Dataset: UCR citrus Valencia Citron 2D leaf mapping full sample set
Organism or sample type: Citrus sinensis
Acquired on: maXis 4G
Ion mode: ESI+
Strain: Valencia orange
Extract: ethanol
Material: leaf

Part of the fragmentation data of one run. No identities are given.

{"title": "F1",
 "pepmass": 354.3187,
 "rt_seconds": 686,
 "peaks": [[75.0264, 60], [77.0032, 75], [84.0410, 48], [89.0415, 63], [95.0157, 63], [111.0819, 53], [113.0501, 68], [121.0657, 73], [123.0475, 63], [127.0939, 50], [129.0751, 53], [131.0904, 93], [158.9660, 53], [173.0213, 100], [226.9777, 60], [284.8266, 53], [295.2907, 95], [297.2610, 53], [312.9037, 65], [313.3076, 130], [329.8147, 50], [331.3024, 600], [332.3113, 83], [332.3349, 83], [335.1746, 55], [337.1013, 88], [350.8598, 70], [354.3200, 999]]}

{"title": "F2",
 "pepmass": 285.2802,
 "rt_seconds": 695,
 "peaks": [[89.0599, 76], [95.0826, 76], [97.1007, 136], [99.1279, 192], [103.0737, 121], [117.0722, 146], [123.1161, 111], [135.1162, 91], [153.1275, 91], [155.9767, 111], [167.1444, 131], [173.1548, 96], [177.1255, 106], [195.1705, 76], [202.8745, 101], [209.1929, 187], [215.9943, 76], [223.2046, 101], [231.8708, 91], [236.9904, 172], [262.8993, 81], [265.0334, 156], [285.2797, 999]]}

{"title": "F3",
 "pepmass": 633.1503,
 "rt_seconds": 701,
 "peaks": [[75.0342, 59], [133.0118, 44], [208.0351, 53], [208.9987, 32], [219.9768, 40], [225.0529, 80], [226.0491, 46], [268.0039, 103], [277.9394, 53], [281.8802, 34], [282.0485, 29], [284.9939, 63], [285.0288, 29], [288.9983, 42], [299.0548, 50], [299.1303, 29], [301.0564, 139], [357.0648, 57], [371.0964, 36], [372.1022, 38], [373.0983, 86], [412.9033, 38], [432.0416, 38], [447.1190, 36], [449.1146, 36], [548.1441, 57], [585.4351, 48], [633.1515, 999]]}

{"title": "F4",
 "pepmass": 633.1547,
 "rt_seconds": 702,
 "peaks": [[123.0847, 21], [209.0255, 21], [223.0634, 43], [224.0675, 25], [226.0260, 21], [235.0853, 22], [237.9872, 16], [281.0591, 20], [287.0054, 17], [299.0586, 26], [299.1323, 21], [301.0589, 64], [355.0731, 22], [356.0637, 23], [360.0566, 17], [361.0269, 23], [368.2202, 16], [371.0984, 65], [373.0998, 28], [447.1175, 26], [448.1126, 20], [458.7859, 26], [493.2287, 17], [613.3607, 18], [628.1691, 17], [631.1664, 21], [631.5182, 19], [633.1514, 999]]}

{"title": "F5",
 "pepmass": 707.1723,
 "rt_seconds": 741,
 "peaks": [[87.9781, 43], [96.9282, 21], [158.9640, 29], [168.0376, 31], [175.1602, 21], [205.0669, 21], [226.0497, 23], [256.9983, 31], [268.9936, 42], [283.0279, 26], [299.0616, 20], [299.9292, 20], [352.1887, 22], [371.1019, 33], [372.0953, 73], [373.1142, 30], [380.8843, 20], [390.9556, 22], [417.0373, 22], [440.8935, 23], [445.0854, 25], [445.1172, 30], [447.1143, 43], [516.8024, 26], [529.2078, 33], [696.7092, 25], [704.2040, 24], [707.1699, 999]]}

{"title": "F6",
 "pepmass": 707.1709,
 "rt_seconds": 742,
 "peaks": [[147.0027, 12], [151.0447, 12], [208.0327, 11], [223.0643, 18], [225.0446, 12], [265.0137, 12], [270.0028, 13], [281.0467, 13], [286.0129, 31], [300.0643, 21], [301.0650, 12], [355.0647, 23], [356.0745, 13], [357.0913, 13], [366.1967, 12], [371.0782, 12], [372.0997, 26], [373.1051, 14], [374.1076, 11], [395.0182, 16], [445.1276, 26], [446.1257, 20], [501.0423, 13], [520.1443, 13], [621.7054, 11], [628.9558, 13], [704.4863, 11], [707.1704, 999]]}

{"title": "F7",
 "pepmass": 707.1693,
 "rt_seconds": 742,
 "peaks": [[149.0316, 20], [159.0438, 35], [210.1095, 25], [228.0447, 17], [242.8458, 23], [248.9161, 18], [268.9797, 18], [270.9806, 21], [281.0522, 19], [300.0634, 45], [301.0461, 19], [301.1275, 20], [311.0423, 19], [335.1883, 29], [356.0673, 28], [359.0175, 20], [373.1016, 43], [430.0878, 21], [430.7271, 20], [431.0856, 46], [446.1339, 26], [448.1211, 27], [511.2078, 26], [556.8807, 19], [654.9340, 19], [703.8998, 19], [705.3209, 18], [707.1725, 999]]}

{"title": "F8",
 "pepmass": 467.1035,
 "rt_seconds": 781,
 "peaks": [[168.0595, 107], [184.8846, 59], [209.0594, 70], [212.9809, 51], [226.0728, 45], [259.9059, 45], [275.8600, 51], [345.0242, 42], [363.9214, 65], [403.8237, 51], [404.8692, 56], [408.0144, 59], [467.1076, 999]]}

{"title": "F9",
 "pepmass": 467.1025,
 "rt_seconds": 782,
 "peaks": [[169.0455, 73], [253.8738, 48], [352.7887, 97], [402.7907, 135], [430.2310, 121], [467.1021, 999]]}

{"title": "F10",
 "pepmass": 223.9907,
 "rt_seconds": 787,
 "peaks": [[123.1179, 135], [137.9647, 65], [141.9376, 84], [143.9593, 121], [152.9608, 117], [155.9695, 117], [169.9605, 121], [174.9981, 84], [177.9591, 93], [182.9623, 173], [184.9723, 149], [200.9708, 999], [201.9814, 61]]}

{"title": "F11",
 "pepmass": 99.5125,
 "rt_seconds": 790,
 "peaks": [[76.9359, 134], [78.9974, 93], [79.9940, 72], [83.9968, 93], [87.9504, 40], [88.0051, 387], [89.0019, 136], [97.0098, 999], [97.0747, 80], [98.0108, 96]]}

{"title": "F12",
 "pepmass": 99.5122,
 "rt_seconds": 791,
 "peaks": [[78.9994, 141], [88.0053, 494], [97.0099, 999], [98.0063, 274]]}

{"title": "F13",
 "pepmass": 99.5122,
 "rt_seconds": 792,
 "peaks": [[78.9928, 45], [88.0042, 217], [89.0026, 128], [92.9501, 41], [97.0091, 999], [98.0097, 184]]}

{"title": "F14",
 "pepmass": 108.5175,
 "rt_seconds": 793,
 "peaks": [[80.9306, 64], [82.9273, 69], [89.0095, 58], [97.0080, 91], [98.0132, 999], [98.9496, 111], [106.0137, 91]]}

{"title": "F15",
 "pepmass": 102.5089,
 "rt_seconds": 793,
 "peaks": [[80.9320, 70], [88.0227, 101], [91.0012, 999], [92.0023, 95], [97.0268, 61], [99.0054, 128], [100.0073, 202], [101.0054, 144]]}

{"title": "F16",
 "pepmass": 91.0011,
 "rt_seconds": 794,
 "peaks": [[78.9995, 173], [88.0046, 999], [88.0408, 40], [89.0013, 186]]}

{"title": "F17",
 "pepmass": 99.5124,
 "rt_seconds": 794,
 "peaks": [[78.9992, 131], [88.0037, 690], [89.0020, 117], [93.0017, 48], [97.0095, 999], [98.0070, 296]]}

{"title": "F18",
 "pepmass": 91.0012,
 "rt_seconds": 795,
 "peaks": [[78.9980, 320], [79.9970, 48], [84.9943, 41], [88.0036, 999], [89.0017, 339], [91.0018, 34]]}

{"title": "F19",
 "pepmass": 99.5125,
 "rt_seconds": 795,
 "peaks": [[74.9358, 47], [78.9983, 128], [79.9949, 50], [87.9806, 37], [88.0039, 613], [89.0017, 75], [93.0017, 37], [97.0092, 999], [98.0070, 314]]}

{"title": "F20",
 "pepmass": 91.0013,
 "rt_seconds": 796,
 "peaks": [[74.9985, 50], [78.9979, 179], [79.9904, 45], [83.9957, 76], [87.0011, 33], [88.0042, 999], [89.0021, 388], [89.0753, 36], [91.0022, 112]]}

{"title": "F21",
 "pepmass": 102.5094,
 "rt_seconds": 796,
 "peaks": [[79.0179, 58], [81.9960, 137], [88.0237, 65], [91.0010, 999], [91.9995, 132], [100.0059, 212]]}

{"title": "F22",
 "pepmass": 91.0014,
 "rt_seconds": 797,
 "peaks": [[79.0000, 134], [79.9966, 78], [81.9959, 44], [83.9967, 52], [84.9454, 31], [85.0220, 34], [88.0048, 999], [89.0036, 183], [91.0011, 48]]}

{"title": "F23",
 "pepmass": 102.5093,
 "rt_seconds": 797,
 "peaks": [[74.9390, 90], [79.0177, 138], [81.9971, 292], [82.9938, 88], [88.0230, 209], [91.0017, 999], [91.9997, 582], [97.0229, 39], [100.0062, 209], [101.0067, 136]]}

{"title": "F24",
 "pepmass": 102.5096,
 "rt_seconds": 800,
 "peaks": [[79.0181, 488], [86.9952, 66], [88.0232, 634], [89.9988, 117], [91.0016, 999], [92.0012, 294], [92.9989, 74], [95.9881, 63], [100.0073, 205]]}

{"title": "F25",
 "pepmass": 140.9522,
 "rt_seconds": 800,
 "peaks": [[98.8977, 49], [99.0877, 51], [100.8972, 34], [101.9519, 47], [103.9522, 26], [114.9823, 43], [116.9856, 83], [117.9384, 132], [119.9506, 91], [122.0231, 57], [131.9140, 32], [132.9162, 43], [140.9531, 999]]}

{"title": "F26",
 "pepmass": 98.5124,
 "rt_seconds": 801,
 "peaks": [[78.0018, 288], [79.0165, 44], [83.9957, 192], [86.0065, 125], [87.0040, 667], [88.0040, 273], [95.0083, 188], [96.0104, 999], [97.0106, 590]]}

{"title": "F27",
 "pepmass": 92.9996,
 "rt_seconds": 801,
 "peaks": [[81.9961, 158], [82.9910, 81], [86.9933, 128], [91.0019, 999], [93.0000, 85]]}

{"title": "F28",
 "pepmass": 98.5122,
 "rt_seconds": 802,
 "peaks": [[78.0016, 168], [86.0062, 157], [87.0033, 999], [90.9451, 145], [95.0113, 105], [96.0085, 981], [97.0087, 773]]}

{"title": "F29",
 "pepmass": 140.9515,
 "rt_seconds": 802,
 "peaks": [[83.9497, 35], [84.9594, 64], [90.9456, 208], [97.9549, 37], [97.9686, 56], [98.9743, 346], [107.9435, 56], [108.0082, 88], [111.9636, 75], [115.9457, 69], [116.9674, 53], [116.9856, 85], [118.9638, 61], [122.0096, 91], [124.9487, 51], [129.9481, 45], [131.9538, 61], [135.9895, 64], [138.9566, 67], [140.9516, 999]]}

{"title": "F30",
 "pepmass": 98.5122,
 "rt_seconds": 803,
 "peaks": [[78.0043, 72], [86.0065, 120], [86.9498, 43], [87.0032, 999], [88.0042, 118], [89.0019, 31], [95.0115, 36], [96.0097, 719], [97.0109, 53]]}

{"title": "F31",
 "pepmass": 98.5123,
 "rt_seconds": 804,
 "peaks": [[77.9991, 39], [78.9997, 39], [80.9413, 39], [87.0051, 999], [88.0007, 49], [88.0236, 94], [90.0131, 56], [95.0340, 38], [96.0097, 480], [97.0093, 78]]}

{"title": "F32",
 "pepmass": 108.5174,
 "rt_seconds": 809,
 "peaks": [[77.0012, 57], [77.9983, 310], [86.0094, 50], [87.0043, 999], [89.9517, 65], [90.9113, 46], [95.0132, 170], [96.0095, 390], [97.0285, 176], [98.0140, 132], [98.9352, 55], [99.8552, 40], [99.9501, 52], [106.0352, 162]]}

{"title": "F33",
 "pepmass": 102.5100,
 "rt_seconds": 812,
 "peaks": [[79.0192, 382], [79.0609, 65], [82.9924, 65], [88.0238, 999], [91.0228, 54], [97.0299, 251], [100.0065, 54]]}

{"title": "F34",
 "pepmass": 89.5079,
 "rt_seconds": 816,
 "peaks": [[77.9995, 129], [82.9964, 31], [86.0067, 54], [87.0044, 999]]}

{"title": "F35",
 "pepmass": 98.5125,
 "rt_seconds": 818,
 "peaks": [[77.9991, 162], [86.0063, 48], [87.0046, 999], [88.0236, 87], [90.9481, 88], [95.0108, 79], [96.0095, 563], [97.0097, 44]]}

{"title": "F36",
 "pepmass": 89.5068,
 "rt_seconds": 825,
 "peaks": [[77.9995, 231], [86.0063, 47], [87.0046, 999]]}

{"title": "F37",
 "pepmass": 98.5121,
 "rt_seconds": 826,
 "peaks": [[87.0039, 999], [89.0091, 41], [90.9455, 78], [96.0092, 175]]}

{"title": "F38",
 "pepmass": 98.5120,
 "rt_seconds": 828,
 "peaks": [[77.9999, 276], [79.0218, 97], [87.0041, 999], [96.0092, 396], [96.1191, 101]]}

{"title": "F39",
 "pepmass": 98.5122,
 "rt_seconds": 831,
 "peaks": [[77.9979, 84], [87.0037, 999], [96.0078, 193]]}

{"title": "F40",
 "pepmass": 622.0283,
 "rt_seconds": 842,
 "peaks": [[245.9367, 86], [246.9304, 77], [267.9432, 168], [268.9233, 86], [289.9426, 100], [305.9810, 73], [311.9532, 127], [312.9314, 77], [329.2828, 91], [341.9837, 91], [351.9818, 164], [365.7569, 73], [371.9663, 95], [374.3581, 132], [414.8217, 104], [414.9606, 127], [421.6778, 91], [434.7470, 77], [455.8483, 114], [475.9931, 114], [477.9907, 91], [491.6833, 95], [516.7961, 109], [527.8407, 114], [551.8096, 77], [553.0115, 82], [610.8316, 77], [622.0245, 999]]}

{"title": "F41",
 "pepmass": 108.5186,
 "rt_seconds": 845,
 "peaks": [[86.9485, 102], [87.0038, 87], [87.5098, 142], [96.0093, 77], [98.5109, 999]]}

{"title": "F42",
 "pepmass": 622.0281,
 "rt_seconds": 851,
 "peaks": [[105.0382, 141], [184.8879, 122], [226.9726, 136], [246.9245, 84], [247.9051, 84], [333.9526, 117], [371.9828, 122], [393.9744, 98], [411.9674, 52], [416.7996, 56], [426.9866, 70], [455.9953, 84], [458.2499, 108], [463.7095, 84], [478.9922, 66], [501.1564, 89], [516.0981, 117], [516.9413, 70], [523.8051, 84], [540.0016, 103], [622.0334, 999]]}

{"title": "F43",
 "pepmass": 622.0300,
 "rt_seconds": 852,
 "peaks": [[109.1028, 108], [225.9317, 95], [247.9444, 108], [269.9424, 121], [307.8211, 90], [331.9631, 56], [352.0262, 82], [358.7578, 56], [372.0317, 116], [393.9709, 77], [443.7358, 56], [448.8072, 65], [477.0127, 129], [540.0027, 284], [557.9886, 90], [558.9821, 69], [587.7614, 86], [591.7609, 47], [619.1918, 69], [622.0288, 999]]}

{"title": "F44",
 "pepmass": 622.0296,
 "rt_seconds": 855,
 "peaks": [[171.9389, 93], [244.9391, 89], [246.9195, 97], [263.9871, 77], [267.9420, 102], [285.9539, 69], [287.1334, 85], [290.9157, 81], [311.9629, 122], [323.8951, 69], [349.9629, 85], [351.9474, 106], [354.0198, 77], [394.7965, 102], [394.9594, 130], [455.9752, 93], [457.9663, 85], [538.9045, 45], [539.2051, 61], [560.9729, 102], [583.6689, 97], [586.6766, 150], [622.0209, 999]]}

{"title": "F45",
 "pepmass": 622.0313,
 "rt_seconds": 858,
 "peaks": [[194.9861, 54], [215.0014, 80], [237.8204, 45], [239.9288, 96], [242.9983, 77], [245.9419, 144], [266.7862, 41], [269.9272, 51], [283.9162, 57], [285.9533, 61], [307.9525, 51], [310.9427, 70], [311.9533, 57], [322.8408, 83], [334.9197, 57], [335.1792, 105], [349.9866, 51], [351.9544, 35], [398.8701, 51], [416.9584, 57], [475.9966, 54], [476.2379, 54], [477.9952, 109], [521.7093, 121], [540.0131, 45], [622.0321, 999]]}

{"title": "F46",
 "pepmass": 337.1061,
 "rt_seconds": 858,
 "peaks": [[137.9650, 63], [167.9774, 57], [194.9805, 75], [203.9680, 105], [230.0126, 63], [235.0976, 69], [248.8954, 45], [251.9325, 87], [259.9846, 60], [266.9104, 51], [273.0001, 87], [292.9033, 84], [296.9783, 78], [297.1071, 39], [304.8638, 96], [307.9120, 63], [308.9092, 69], [312.9407, 81], [313.2150, 54], [314.1447, 45], [315.9537, 75], [322.2375, 36], [337.1032, 999]]}

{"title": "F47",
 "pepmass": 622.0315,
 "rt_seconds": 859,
 "peaks": [[166.0040, 116], [202.9771, 96], [205.9851, 84], [206.9752, 80], [224.9370, 104], [245.9318, 104], [246.0032, 104], [246.9089, 76], [250.9183, 80], [250.9590, 76], [253.9709, 96], [286.9408, 104], [292.7711, 88], [333.9297, 56], [347.9594, 68], [349.7516, 64], [351.9594, 72], [370.2613, 80], [455.9859, 88], [476.0041, 64], [476.9931, 132], [477.9956, 68], [478.9994, 60], [543.9981, 72], [560.7150, 156], [607.2120, 72], [607.4948, 60], [622.0289, 999]]}

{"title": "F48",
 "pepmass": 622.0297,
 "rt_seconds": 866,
 "peaks": [[242.9282, 51], [271.9352, 57], [274.8236, 83], [289.9441, 64], [309.9592, 64], [312.9620, 48], [320.9330, 48], [329.9665, 83], [352.3095, 96], [393.9633, 89], [395.7618, 45], [405.7817, 67], [412.8290, 54], [413.9796, 51], [415.9736, 45], [416.9819, 35], [432.9756, 77], [434.9731, 51], [440.4826, 54], [478.0036, 64], [507.3189, 105], [516.6143, 112], [530.3337, 89], [540.0085, 67], [556.6988, 61], [557.9357, 54], [558.0378, 83], [622.0264, 999]]}

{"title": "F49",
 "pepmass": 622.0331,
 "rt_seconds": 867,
 "peaks": [[212.1077, 51], [245.9451, 40], [247.9317, 90], [248.9203, 40], [248.9403, 48], [274.9384, 37], [294.8463, 73], [301.1404, 45], [324.8836, 56], [337.8371, 37], [362.8963, 54], [373.9407, 59], [384.2262, 56], [385.3723, 110], [385.7972, 48], [387.7672, 56], [430.3231, 79], [455.9714, 85], [472.2048, 93], [477.9856, 62], [508.2363, 37], [540.0103, 158], [541.0181, 42], [545.0931, 79], [558.0170, 133], [599.8118, 45], [622.0296, 999]]}

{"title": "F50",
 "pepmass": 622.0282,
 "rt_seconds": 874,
 "peaks": [[148.9712, 53], [167.9381, 69], [195.0616, 99], [227.9964, 69], [257.9231, 83], [271.9403, 86], [285.9524, 66], [311.9287, 76], [331.9565, 116], [377.8404, 109], [413.9753, 60], [455.9852, 83], [476.9893, 83], [478.0172, 103], [499.7134, 43], [500.8217, 60], [500.9446, 99], [525.7971, 96], [543.4818, 79], [558.0209, 86], [614.7786, 60], [622.0306, 999]]}

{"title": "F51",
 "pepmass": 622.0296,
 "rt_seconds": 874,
 "peaks": [[152.9638, 99], [164.9156, 81], [167.9401, 77], [170.9598, 73], [184.9659, 81], [267.9498, 111], [270.9337, 154], [285.9477, 94], [291.9650, 103], [310.9439, 73], [331.9638, 150], [349.9718, 99], [376.8467, 90], [391.9608, 90], [393.9605, 51], [423.8508, 107], [448.3904, 94], [467.6995, 103], [482.9512, 111], [622.0277, 999]]}
